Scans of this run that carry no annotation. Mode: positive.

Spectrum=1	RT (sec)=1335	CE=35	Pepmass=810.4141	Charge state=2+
#mz	I(rel) (%)
308.2083	2
456.3044	3
665.8097	6
666.5824	8
679.8028	26
680.5040	30
722.6792	14
723.6486	3
727.6721	2
728.5961	3
736.6010	100
737.6088	16
788.0574	14
789.0361	3
793.5679	6
794.5163	2
801.9363	30
994.3845	4
995.4050	2
1065.3899	8
1066.4315	4
1164.4315	18
1165.4934	12
1166.5708	4
1221.6881	6
1222.5673	4

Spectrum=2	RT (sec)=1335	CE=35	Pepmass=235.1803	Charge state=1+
#mz	I(rel) (%)
86.0562	100
151.0538	3
166.0472	25
167.0949	2
219.1092	3

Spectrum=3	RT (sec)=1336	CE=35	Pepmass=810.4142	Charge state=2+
#mz	I(rel) (%)
308.2228	5
439.1046	3
456.2297	4
538.2747	4
555.3192	2
626.3504	3
666.0801	22
667.0606	5
680.0811	75
681.0508	18
722.7753	26
727.5693	6
728.6441	3
736.3672	97
737.0776	100
737.9877	7
780.0164	3
787.8225	9
788.5335	21
793.1536	11
794.0641	4
801.7797	23
802.5489	6
994.3835	6
995.4789	4
1065.4197	15
1066.5264	7
1136.5682	4
1164.3931	30
1165.4426	18
1166.5010	5
1221.4575	12
1222.5037	9
1223.5127	3
1358.5123	3

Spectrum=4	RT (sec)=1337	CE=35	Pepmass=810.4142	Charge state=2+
#mz	I(rel) (%)
308.1602	3
456.2538	3
555.2021	2
665.8142	7
666.5226	9
679.8168	25
680.5627	28
681.5854	4
722.6528	11
723.6354	2
728.2195	4
736.6164	100
737.4336	17
738.0708	7
788.0575	17
789.0402	5
792.9343	3
793.7021	4
801.8488	29
802.6857	6
994.3112	5
995.3863	2
1065.4324	8
1066.4650	4
1164.4617	17
1165.5542	13
1166.5852	4
1221.4729	8
1222.5481	5

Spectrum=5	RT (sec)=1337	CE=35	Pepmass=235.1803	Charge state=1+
#mz	I(rel) (%)
86.0759	100
87.0578	6
151.0512	3
166.0685	24
219.1636	3

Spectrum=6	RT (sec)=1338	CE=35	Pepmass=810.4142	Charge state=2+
#mz	I(rel) (%)
308.1385	2
456.1476	3
666.0544	11
667.0641	3
679.6697	8
680.2790	50
681.5037	3
722.3373	8
723.0656	11
727.6989	4
736.5924	100
737.5811	16
788.0547	17
788.8835	3
793.1337	6
793.8704	3
801.7759	13
802.5839	2
994.4099	4
995.4114	3
1065.4512	8
1066.4653	4
1164.5085	19
1165.4858	10
1166.4382	5
1221.4369	8
1222.4792	5

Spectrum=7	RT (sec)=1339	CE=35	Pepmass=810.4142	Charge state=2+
#mz	I(rel) (%)
308.2275	5
439.1986	3
456.2829	4
538.3328	3
555.2256	3
666.1266	18
666.8562	3
667.5648	2
671.5511	3
679.8448	46
680.5104	40
681.4252	7
722.4497	10
723.1523	13
727.6027	5
728.4943	4
736.3716	95
737.1170	100
788.1050	26
789.0610	7
793.1956	7
794.0515	7
801.9724	55
994.4864	7
995.4536	4
1065.4252	14
1066.5427	7
1067.5516	2
1164.4211	30
1165.4971	20
1166.5217	7
1221.5054	14
1222.5760	7
1223.4700	5
1358.5031	3

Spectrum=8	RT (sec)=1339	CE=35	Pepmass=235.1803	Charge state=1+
#mz	I(rel) (%)
86.0655	100
151.0302	3
166.0777	27
167.2155	3
219.0905	4

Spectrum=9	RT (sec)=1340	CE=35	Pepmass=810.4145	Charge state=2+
#mz	I(rel) (%)
308.1801	2
555.2077	2
665.8616	9
666.6445	8
671.5882	2
680.0322	49
681.0342	11
722.6202	14
723.5018	3
727.8597	6
736.1776	14
736.7827	100
738.0667	5
788.1118	16
789.1645	3
792.8074	2
793.6341	7
801.3198	3
802.1035	16
994.4226	5
995.4310	2
1065.4713	8
1066.4838	5
1164.5129	20
1165.5017	11
1166.4147	3
1221.4968	8
1222.5441	5
1223.5151	2

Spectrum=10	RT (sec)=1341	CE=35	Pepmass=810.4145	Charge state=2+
#mz	I(rel) (%)
308.2233	5
456.2859	4
538.3589	3
555.3109	2
665.9537	15
666.6287	10
679.8297	47
680.5803	45
681.5778	5
722.3841	10
723.1800	16
727.7962	6
728.9270	4
736.3584	100
737.1420	97
780.4004	3
787.8570	18
788.5161	14
789.4910	3
793.0010	6
793.8135	4
794.5782	3
801.8094	46
802.5433	11
994.4366	5
995.4634	4
1065.4785	11
1066.4868	7
1067.4324	3
1164.4857	28
1165.5474	18
1166.5071	7
1221.5872	10
1222.4935	9
1223.5782	4

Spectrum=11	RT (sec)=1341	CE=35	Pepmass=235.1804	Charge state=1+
#mz	I(rel) (%)
86.0644	100
87.0793	6
151.0260	3
166.0934	24
167.1069	2
219.1541	3
221.0980	2

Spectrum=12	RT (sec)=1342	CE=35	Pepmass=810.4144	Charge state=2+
#mz	I(rel) (%)
308.2483	2
456.1679	2
538.3040	2
666.0739	10
666.8923	2
679.8663	28
680.6928	26
722.6425	12
723.6089	3
728.0748	3
736.5837	100
737.5370	21
788.0999	16
788.9688	4
792.6690	3
793.6456	6
801.8954	16
994.4502	4
1065.4371	10
1066.5074	5
1164.4889	20
1165.5824	10
1166.4822	4
1221.4712	8
1222.5829	5

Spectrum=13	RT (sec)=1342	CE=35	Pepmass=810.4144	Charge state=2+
#mz	I(rel) (%)
308.2299	2
456.2490	4
555.3204	2
626.1974	2
666.0843	12
667.0027	3
680.0715	46
681.0098	7
722.4081	8
723.0991	8
727.6267	3
728.5699	2
736.6127	100
737.5483	17
788.1519	15
789.1826	4
793.4118	7
794.1429	3
801.7601	27
802.5842	7
994.4703	4
995.4602	2
1065.4602	7
1066.5012	4
1164.4818	18
1165.4535	9
1166.5378	4
1221.5033	8
1222.5100	5
1358.5892	2

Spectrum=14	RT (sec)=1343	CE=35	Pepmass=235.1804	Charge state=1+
#mz	I(rel) (%)
86.0586	100
87.0264	6
151.1117	4
166.0756	26
219.0546	2
221.0631	2

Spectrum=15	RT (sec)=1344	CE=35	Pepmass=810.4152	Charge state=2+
#mz	I(rel) (%)
308.2572	5
439.0704	2
456.1602	4
538.2137	4
555.2657	3
666.0656	20
667.1713	4
671.1399	2
679.8777	48
680.6578	42
722.4043	14
723.0654	15
727.6238	7
728.5287	3
736.3279	100
737.1559	100
780.2075	2
788.0834	24
789.1022	7
793.1113	9
794.0127	6
801.2574	3
801.8797	23
994.4920	8
995.5595	4
1065.4083	12
1066.4395	8
1067.4530	3
1164.3818	30
1165.4321	18
1166.5381	8
1221.4889	13
1222.5039	9
1223.6492	4

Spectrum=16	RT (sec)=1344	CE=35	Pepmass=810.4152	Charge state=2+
#mz	I(rel) (%)
308.2014	3
456.3247	2
666.0404	12
667.0956	4
680.0391	46
681.1053	13
722.6299	13
723.5228	3
727.8281	3
736.6349	100
737.5565	19
788.1147	14
789.0510	5
793.1539	5
794.0587	4
801.4245	5
802.0310	25
994.4238	5
995.3743	2
1065.4136	9
1066.4496	6
1164.4678	19
1165.5201	12
1166.4856	4
1221.5125	7
1222.5643	6
1223.7493	2

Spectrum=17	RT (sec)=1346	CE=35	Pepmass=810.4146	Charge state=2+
#mz	I(rel) (%)
308.1975	3
456.1981	2
665.8827	7
666.5069	6
680.0391	52
681.0256	12
722.5163	13
723.4706	2
727.9103	7
736.5946	100
737.5237	19
788.1014	14
788.9619	3
793.1208	5
793.8561	3
794.4778	3
801.9376	12
994.2593	4
995.4671	2
1065.3733	9
1066.4817	5
1164.4546	22
1165.5176	12
1166.5532	5
1221.5261	9
1222.5636	4
1223.5321	3

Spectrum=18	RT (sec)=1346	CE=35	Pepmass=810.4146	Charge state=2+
#mz	I(rel) (%)
308.1661	3
665.8488	6
666.6266	7
679.8417	29
680.6738	29
722.6096	10
723.4520	4
727.8060	2
736.5980	100
737.5801	22
787.8540	8
788.5479	9
793.2149	4
793.9907	3
801.9180	32
994.3301	3
1065.4818	7
1066.4634	4
1164.4697	18
1165.6326	12
1166.5748	3
1221.4487	7
1222.5864	5

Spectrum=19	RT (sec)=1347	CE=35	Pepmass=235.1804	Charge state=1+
#mz	I(rel) (%)
86.0491	100
87.0473	6
151.0168	3
166.0773	22
167.1786	2
218.9422	4
221.1206	2

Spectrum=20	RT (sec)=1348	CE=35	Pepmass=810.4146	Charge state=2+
#mz	I(rel) (%)
308.1775	3
456.2051	2
666.1400	12
679.8362	23
680.5045	31
681.4575	4
722.3868	8
723.1334	8
728.2267	3
736.6088	100
737.6149	16
788.0806	13
789.0970	3
792.8525	2
793.8200	7
801.8779	16
994.4429	5
995.5480	3
1065.4777	6
1066.4407	5
1164.4298	17
1165.4875	12
1166.5166	5
1221.4733	6
1222.5881	6

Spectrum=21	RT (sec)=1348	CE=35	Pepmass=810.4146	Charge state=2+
#mz	I(rel) (%)
308.2050	2
456.1964	3
665.8937	5
666.5849	6
679.8262	25
680.4865	27
681.5506	4
722.4504	6
723.0518	6
727.9380	3
736.6113	100
737.6202	17
787.8325	8
788.5361	14
793.1502	3
793.9567	3
801.3749	4
802.0133	28
994.3409	5
1065.4149	7
1066.3992	5
1164.4155	17
1165.5520	12
1166.6139	4
1221.4287	6
1222.4233	4

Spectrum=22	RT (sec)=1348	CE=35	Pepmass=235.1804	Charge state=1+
#mz	I(rel) (%)
86.0486	100
87.0700	6
151.0621	3
166.0263	25
167.1064	2
219.1852	2
221.0476	2

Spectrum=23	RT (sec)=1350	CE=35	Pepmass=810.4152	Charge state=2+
#mz	I(rel) (%)
308.3252	4
439.2911	2
456.2468	4
538.2808	3
555.2503	2
666.0522	18
667.0989	4
671.5533	2
680.0563	85
681.0569	18
722.6708	23
723.5172	2
727.6552	6
728.4941	5
736.3806	98
737.0931	100
780.3066	2
788.0792	25
789.0469	3
792.8053	5
793.5873	9
801.3272	5
801.9636	18
994.3987	7
995.4526	3
1065.3748	12
1066.4899	7
1067.5616	2
1164.4838	31
1165.5055	18
1166.5178	5
1221.4586	10
1222.5530	7
1223.5332	3
1358.5648	2

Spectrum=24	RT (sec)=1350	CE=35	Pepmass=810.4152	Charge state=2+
#mz	I(rel) (%)
308.1872	2
456.1593	3
555.2781	2
666.0172	11
667.1052	3
680.0701	50
681.0416	13
722.6518	14
723.5907	3
727.6695	3
736.6134	100
737.4907	23
738.4913	2
788.1068	16
789.1369	3
793.1402	5
794.0837	3
801.2789	6
802.0056	37
994.3233	4
995.3774	2
1065.4056	7
1066.4619	6
1164.4884	17
1165.5432	13
1166.5942	4
1221.4418	7
1222.5242	6
1223.6287	2
1358.4012	2

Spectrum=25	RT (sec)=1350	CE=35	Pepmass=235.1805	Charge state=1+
#mz	I(rel) (%)
86.0233	100
87.0543	6
166.0422	24
167.1832	2
219.1970	3

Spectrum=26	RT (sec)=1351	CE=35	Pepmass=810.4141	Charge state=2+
#mz	I(rel) (%)
308.2481	2
665.7797	7
666.5138	8
680.0325	42
681.0449	8
722.5733	9
723.5981	3
727.7294	4
728.5903	3
736.1009	5
736.7353	100
738.0267	4
787.8940	7
788.5777	7
793.3922	5
801.8620	15
994.4239	4
1065.5356	8
1066.4456	3
1164.4768	15
1165.4705	10
1166.4626	3
1221.5864	7
1222.4783	3

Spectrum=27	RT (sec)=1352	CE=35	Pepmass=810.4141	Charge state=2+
#mz	I(rel) (%)
308.1617	3
439.1593	2
456.2230	2
538.2463	2
665.8160	6
666.4768	7
680.0530	46
681.0592	13
722.6580	13
723.4609	2
727.7696	3
736.5766	100
737.5065	23
788.0737	17
789.1629	3
793.5783	6
801.7737	23
802.5286	9
994.4360	5
995.3721	3
1065.3760	9
1066.5225	5
1164.4788	19
1165.5569	12
1166.4819	3
1221.4651	8
1222.5580	4

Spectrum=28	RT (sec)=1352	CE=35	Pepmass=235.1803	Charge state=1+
#mz	I(rel) (%)
86.0465	100
87.1138	7
151.1422	3
166.0401	23
167.0983	3
219.0048	4

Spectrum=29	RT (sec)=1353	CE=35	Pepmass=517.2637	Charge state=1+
#mz	I(rel) (%)
173.1660	3
191.1223	44
209.0331	100
284.8118	3
309.0247	6
318.8942	3
325.1153	2
337.1677	2
352.3569	2
353.3138	2
354.8481	8
369.9426	3
370.8777	76
406.3533	2
425.2476	3
460.0755	4
469.2054	3
471.1815	5
475.1634	2
479.9124	3
487.1594	2
498.4653	3
499.1508	35
500.3504	6

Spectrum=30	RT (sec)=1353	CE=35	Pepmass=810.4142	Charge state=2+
#mz	I(rel) (%)
308.2209	5
439.0777	3
538.2285	3
657.6646	3
665.7975	12
666.4407	13
667.2597	3
671.4316	4
679.8013	50
680.5162	47
681.4151	5
722.6697	19
723.5960	5
727.4847	4
728.1240	5
736.3987	97
737.1260	100
787.5773	4
788.2867	33
792.9284	5
793.6346	11
794.5466	3
801.3856	9
802.0087	22
994.4070	6
995.4804	3
1065.4200	14
1066.4177	9
1067.4497	3
1164.4727	36
1165.5239	20
1166.4377	5
1221.4888	14
1222.4863	9
1223.5033	3
1358.6113	3

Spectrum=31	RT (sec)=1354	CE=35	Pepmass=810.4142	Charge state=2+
#mz	I(rel) (%)
308.1404	2
456.2971	2
538.3182	2
665.7678	6
666.5434	7
680.0765	45
681.0710	9
722.6310	13
723.4579	2
727.6531	3
736.6057	100
737.7633	19
788.1740	12
789.0861	5
793.2335	5
794.1490	3
801.7915	28
802.5633	8
994.3983	3
1065.4041	7
1066.4059	4
1164.4597	17
1165.5841	13
1166.6396	3
1221.5081	5
1222.5044	7

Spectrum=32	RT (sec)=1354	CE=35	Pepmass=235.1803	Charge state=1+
#mz	I(rel) (%)
86.0371	100
87.1156	6
151.0009	4
166.0672	26
167.2182	2
219.1260	4
221.1298	2

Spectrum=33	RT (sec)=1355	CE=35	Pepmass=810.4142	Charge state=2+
#mz	I(rel) (%)
308.1685	4
456.2132	5
538.2509	3
555.2506	3
626.2213	3
666.0557	22
666.9360	5
670.9668	2
679.8943	54
680.7018	33
722.6656	21
723.6929	3
727.7790	7
728.6736	3
736.3409	100
737.1552	84
780.4074	3
787.7718	13
788.3959	11
789.0101	5
793.2757	10
794.5850	2
801.7837	21
802.4618	3
994.3330	5
995.4584	5
1065.3690	14
1066.3674	6
1067.4949	3
1164.5308	32
1165.5682	17
1166.4703	6
1221.4417	12
1222.4692	8
1223.4949	3
1358.5011	2

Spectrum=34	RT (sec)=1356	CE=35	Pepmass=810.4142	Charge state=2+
#mz	I(rel) (%)
308.1868	3
456.1798	4
538.3942	2
665.8107	6
666.5219	6
679.7717	27
680.5244	33
681.5081	5
722.6011	15
723.6010	3
727.6370	4
728.5095	2
736.5563	100
737.5213	24
788.0757	17
789.0515	4
793.2117	4
794.0649	5
801.8139	26
802.5834	8
994.3243	4
995.3318	2
1065.4146	9
1066.5291	5
1164.4377	23
1165.5216	12
1166.5156	4
1221.5027	7
1222.5072	6
1223.5032	2

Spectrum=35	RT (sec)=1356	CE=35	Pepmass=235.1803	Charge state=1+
#mz	I(rel) (%)
86.0718	100
151.0236	3
166.0488	23
167.1275	3
218.9756	3

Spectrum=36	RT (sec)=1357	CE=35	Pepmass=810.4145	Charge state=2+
#mz	I(rel) (%)
308.1934	4
421.3337	2
456.2076	3
538.3276	3
555.2150	3
626.3568	3
666.0684	23
666.8600	3
671.3620	3
679.8739	45
680.5557	43
681.4354	4
722.4109	12
723.0324	8
723.6423	4
727.7277	7
736.3541	100
737.1426	92
780.2622	3
787.8177	12
788.6679	16
792.9762	8
793.7697	6
794.4593	2
801.8290	18
802.4820	4
994.4173	6
995.4412	4
1065.5015	13
1066.4391	7
1067.4525	3
1164.4446	27
1165.5338	19
1166.5967	5
1221.4672	12
1222.5479	7

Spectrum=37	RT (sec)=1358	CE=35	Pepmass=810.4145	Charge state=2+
#mz	I(rel) (%)
308.1615	2
538.3871	2
665.9307	8
666.6449	7
679.7973	24
680.4800	29
681.4962	5
722.5914	12
723.5794	3
728.0241	3
736.5999	100
737.4034	15
738.0106	7
787.8701	9
788.5465	8
789.3438	2
793.2318	5
793.8394	3
794.5936	2
801.3412	3
802.0289	27
994.3797	6
995.4876	2
1065.4175	8
1066.4883	4
1164.4333	18
1165.5325	11
1166.5555	4
1221.5626	9
1222.6152	4

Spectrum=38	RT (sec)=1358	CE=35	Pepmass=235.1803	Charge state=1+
#mz	I(rel) (%)
86.0418	100
87.0475	6
150.9633	4
166.0791	23
167.1557	3
219.1264	4

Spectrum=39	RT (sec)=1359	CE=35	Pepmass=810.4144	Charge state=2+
#mz	I(rel) (%)
308.2327	4
439.1009	3
456.1846	4
538.3910	4
555.3428	3
666.1360	24
667.1429	5
671.2565	3
679.8935	54
680.6477	49
722.7401	21
723.6716	5
727.7156	7
728.5563	3
736.3564	100
737.0657	81
737.9460	6
780.3203	2
788.1121	26
789.1329	7
793.1158	9
793.9643	4
801.7726	23
802.5531	5
994.4079	7
995.4038	3
1065.4811	12
1066.4128	7
1067.4702	3
1137.6011	2
1164.5105	35
1165.4517	19
1166.4375	8
1221.5028	14
1222.5547	11
1223.5728	3

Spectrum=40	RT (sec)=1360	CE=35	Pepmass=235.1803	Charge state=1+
#mz	I(rel) (%)
86.0367	100
87.0667	6
151.0140	3
166.0804	22
167.0272	2
219.1579	3

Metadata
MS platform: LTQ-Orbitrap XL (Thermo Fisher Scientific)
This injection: a blank or control run
Study: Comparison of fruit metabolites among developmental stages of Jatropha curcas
